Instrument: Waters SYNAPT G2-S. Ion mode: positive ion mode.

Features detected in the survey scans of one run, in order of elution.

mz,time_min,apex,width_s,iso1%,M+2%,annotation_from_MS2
252.0533,10.66,2.9e4,17,-,-,
450.1261,10.66,2.3e4,12,-,-,
488.0819,10.66,1.9e4,12,-,-,
432.1153,10.66,9.3e3,21,-,-,
758.2190,10.66,8.6e3,35,-,-,
296.0656,10.72,3.4e5,12,-,-,
334.1853,10.72,2.0e5,17,-,-,
236.9925,10.72,5.9e4,21,-,-,
348.0699,10.80,4.3e5,12,10,-,
560.0771,10.80,2.1e5,12,-,-,C15H24N5O14P2+
598.0332,10.80,3.9e4,25,-,-,
280.0916,10.80,3.4e4,12,-,-,
542.0664,10.80,1.6e4,17,-,-,
221.0184,10.80,1.3e4,12,-,-,
258.1103,10.86,4.6e6,17,8,1,C8H21NO6P+
104.1077,10.86,2.5e6,17,4,-,
381.0785,10.86,3.6e5,35,11,8,
184.0735,10.86,2.6e5,17,5,5,C5H15NO4P+
125.0001,10.86,4.2e4,17,-,-,
240.0993,10.86,2.8e4,17,-,-,
306.1176,10.86,9.5e3,26,-,-,
306.1541,10.92,9.3e5,12,-,-,
442.9641,10.92,9.8e4,12,-,-,
524.0561,10.92,7.5e4,12,-,-,
324.1282,10.92,6.2e4,16,-,-,
145.0499,10.92,4.5e4,16,-,-,
342.1382,10.92,4.0e4,16,-,-,
162.0764,10.92,3.8e4,16,-,-,
144.0658,10.92,3.1e4,21,-,-,
428.0354,10.92,2.9e4,16,14,-,
138.0552,10.92,2.5e4,12,-,-,
274.0918,10.92,2.4e4,12,-,-,
127.0394,10.92,1.8e4,16,-,-,
325.1121,10.92,1.7e4,16,-,-,
226.0704,10.92,1.6e4,12,-,-,
159.0766,10.92,1.5e4,16,-,-,
231.0972,10.92,1.4e4,16,-,-,
204.0866,10.92,1.2e4,12,-,-,
163.0603,10.92,1.2e4,16,-,-,
126.0553,10.92,9.9e3,16,-,-,
369.2121,11.01,5.1e4,17,21,-,
357.2125,11.01,4.5e4,17,19,-,
361.2072,11.01,2.8e4,12,-,-,
365.1049,11.07,1.0e6,17,11,3,
328.1113,11.07,4.7e4,14,-,-,
189.1597,11.07,3.6e4,17,11,-,
345.1262,11.07,3.0e4,17,-,-,
344.1461,11.07,2.5e4,17,-,-,
203.0525,11.07,1.0e4,12,-,-,
348.0701,11.15,1.4e6,17,-,-,
370.0515,11.15,1.0e6,14,-,-,C10H14N5NaO7P+
261.1444,11.15,9.8e5,12,-,-,
136.0623,11.15,6.5e5,17,-,-,
280.0915,11.15,5.1e4,25,10,-,
234.9977,11.15,4.5e4,14,-,-,
405.1471,11.15,2.9e4,21,-,-,
250.0930,11.15,2.9e4,17,-,-,
221.0183,11.15,2.4e4,25,-,-,
350.0741,11.15,2.2e4,17,-,-,
386.0248,11.15,1.1e4,12,-,-,
331.1105,11.15,9.5e3,25,-,-,
421.1206,11.15,8.5e3,21,-,-,
633.0059,11.21,1.5e5,12,-,-,
611.0241,11.21,1.5e5,12,-,-,
426.9900,11.21,9.0e4,12,-,-,
654.9875,11.21,8.1e4,12,-,-,
615.1730,11.21,4.4e4,21,27,-,
260.1712,11.21,4.0e4,21,-,-,
631.1471,11.21,3.8e4,21,28,-,
198.9742,11.30,3.4e5,16,-,-,
216.9846,11.30,1.9e5,16,-,-,
164.9299,11.30,1.9e5,16,-,-,
186.9118,11.30,6.7e4,16,-,-,
104.9927,11.30,3.2e4,16,-,-,
186.9953,11.30,1.9e4,16,-,-,
124.9378,11.30,1.7e4,25,-,-,
292.9588,11.30,1.6e4,16,-,-,
128.9537,11.36,1.8e5,21,-,-,
316.9200,11.36,4.4e4,21,-,-,
274.9097,11.36,3.1e4,21,-,-,
379.0834,11.36,2.8e4,35,-,-,
234.9173,11.36,2.6e4,21,-,-,
340.8811,11.36,2.4e4,17,-,-,
268.9145,11.36,1.2e4,17,-,-,
398.9220,11.36,1.1e4,17,-,-,
408.1461,11.36,1.0e4,17,-,-,
226.9040,11.36,9.2e3,17,-,-,
305.0836,11.42,1.7e4,38,-,-,
493.1621,11.42,1.6e4,16,-,-,
144.9275,11.42,8.3e3,30,-,-,
274.9895,11.50,6.1e4,12,-,-,
256.9792,11.50,5.1e4,17,-,-,
142.9482,11.50,3.7e4,21,-,-,
401.2128,11.50,2.3e4,21,-,-,
550.1250,11.50,8.4e3,17,-,-,
234.9975,11.56,7.4e4,21,-,-,
120.9666,11.56,1.4e4,17,-,-,
354.1389,11.56,1.1e4,26,-,-,
380.0941,11.65,2.2e5,21,11,7,
244.0787,11.65,5.2e4,21,-,-,
191.0766,11.65,1.7e4,22,-,-,
148.0606,11.65,1.4e4,17,-,-,
143.0317,11.65,8.4e3,26,-,-,
428.0353,11.71,7.7e5,17,10,-,
450.0172,11.71,3.0e5,17,-,-,
136.0621,11.71,1.4e5,17,-,-,
484.2747,11.71,2.7e4,26,30,-,
250.0931,11.71,1.7e4,17,-,-,
314.9632,11.71,1.6e4,26,-,-,
246.1556,11.71,1.1e4,17,-,-,
364.1204,11.79,8.2e5,21,-,-,C12H23NNaO10+
213.1232,11.79,8.0e4,12,-,-,
130.0865,11.79,3.5e4,25,-,-,
594.2959,11.79,1.5e4,16,-,-,
246.0793,11.79,1.4e4,21,-,-,
324.1282,11.85,8.1e5,13,11,-,
342.1388,11.85,5.9e5,18,11,2,
306.1178,11.85,5.1e5,18,10,-,
288.1072,11.85,2.9e5,13,11,-,
162.0762,11.85,1.5e5,18,-,-,
180.0868,11.85,9.7e4,18,-,-,
144.0657,11.85,9.2e4,18,-,-,
270.0965,11.85,7.9e4,13,-,-,
222.0970,11.85,7.2e4,18,-,-,
228.0864,11.85,6.0e4,13,-,-,
204.0864,11.85,5.6e4,18,-,-,
346.0401,11.85,5.1e4,16,-,-,
156.0658,11.85,4.8e4,13,-,-,
240.0862,11.85,4.4e4,13,-,-,
184.0733,11.85,3.8e4,18,-,-,
126.0553,11.85,2.8e4,18,-,-,
186.0760,11.85,1.9e4,21,-,-,
145.0497,11.85,1.8e4,21,-,-,
138.0549,11.85,1.5e4,18,-,-,
127.0390,11.85,1.4e4,13,-,-,
246.0968,11.85,1.2e4,16,-,-,
283.0183,11.92,1.2e5,13,-,-,
702.1254,11.92,4.9e4,16,-,-,
130.0501,11.92,4.2e4,16,-,-,
265.0080,11.92,4.1e4,13,-,-,
112.0508,11.92,2.7e4,16,-,-,
305.0001,11.92,1.6e4,13,-,-,
710.3561,11.92,1.5e4,18,124,-,
273.1075,11.92,1.1e4,42,-,-,
826.2209,12.00,7.3e4,14,-,-,
349.0701,12.00,2.6e4,18,-,-,
425.2377,12.00,2.0e4,21,-,-,
148.0607,12.06,1.7e4,18,-,-,
258.1096,12.06,1.1e4,60,-,-,
365.2018,12.06,9.3e3,17,-,-,
422.2230,12.15,4.6e4,17,18,-,
130.0864,12.15,3.4e4,17,-,-,
428.0353,12.21,2.6e5,17,10,-,
450.0169,12.21,1.8e4,17,-,-,
633.2324,12.29,1.9e5,16,-,-,
508.0012,12.29,1.6e5,16,11,-,
283.0183,12.29,1.4e5,12,-,-,
566.1924,12.29,7.2e4,17,-,-,
615.2219,12.29,4.6e4,12,-,-,
664.7825,12.29,4.0e4,30,75,-,
646.1578,12.29,2.9e4,16,-,-,
298.9919,12.29,2.4e4,12,-,-,
410.0241,12.29,1.4e4,25,-,-,
747.3820,12.29,1.1e4,16,-,-,
272.1710,12.35,1.2e4,42,-,-,
348.0693,12.42,4.6e4,16,-,-,
427.0938,12.42,3.4e4,21,-,-,
346.0870,12.42,1.7e4,26,-,-,
298.0522,12.42,1.6e4,25,-,-,
758.2154,12.42,1.3e4,65,-,-,
789.3870,12.42,1.2e4,21,-,-,
796.2121,12.42,8.7e3,26,-,-,
613.1573,12.50,7.9e6,18,35,18,
484.1150,12.50,1.9e6,18,-,-,
355.0732,12.50,8.6e5,18,-,-,
775.2087,12.50,3.6e5,18,29,14,
538.1251,12.50,3.0e5,18,-,-,C18H28N5O10S2+
651.1125,12.50,2.2e5,18,22,18,
635.1387,12.50,2.0e5,18,-,-,
130.0502,12.50,2.0e5,18,-,-,
231.0430,12.50,1.6e5,18,-,-,
308.0886,12.50,9.1e4,18,-,-,
757.1981,12.50,5.2e4,21,-,-,
550.1248,12.50,4.1e4,18,26,-,
243.0429,12.50,3.5e4,18,-,-,
177.0327,12.50,3.0e4,18,-,-,
421.0831,12.50,2.5e4,18,-,-,
179.0484,12.50,2.4e4,18,-,-,
379.1030,12.50,2.1e4,18,-,-,
233.0583,12.50,8.6e3,21,-,-,
467.0893,12.50,8.5e3,21,-,-,
479.2440,12.50,8.3e3,26,-,-,
486.1797,12.56,1.1e5,18,19,-,
504.1903,12.56,8.6e4,18,18,-,
526.1718,12.56,4.1e4,18,-,-,
542.1458,12.56,3.6e4,18,-,-,
325.1121,12.56,3.5e4,18,-,-,
145.0496,12.56,2.2e4,18,-,-,
162.0761,12.56,2.1e4,18,-,-,
324.1281,12.56,1.9e4,18,-,-,
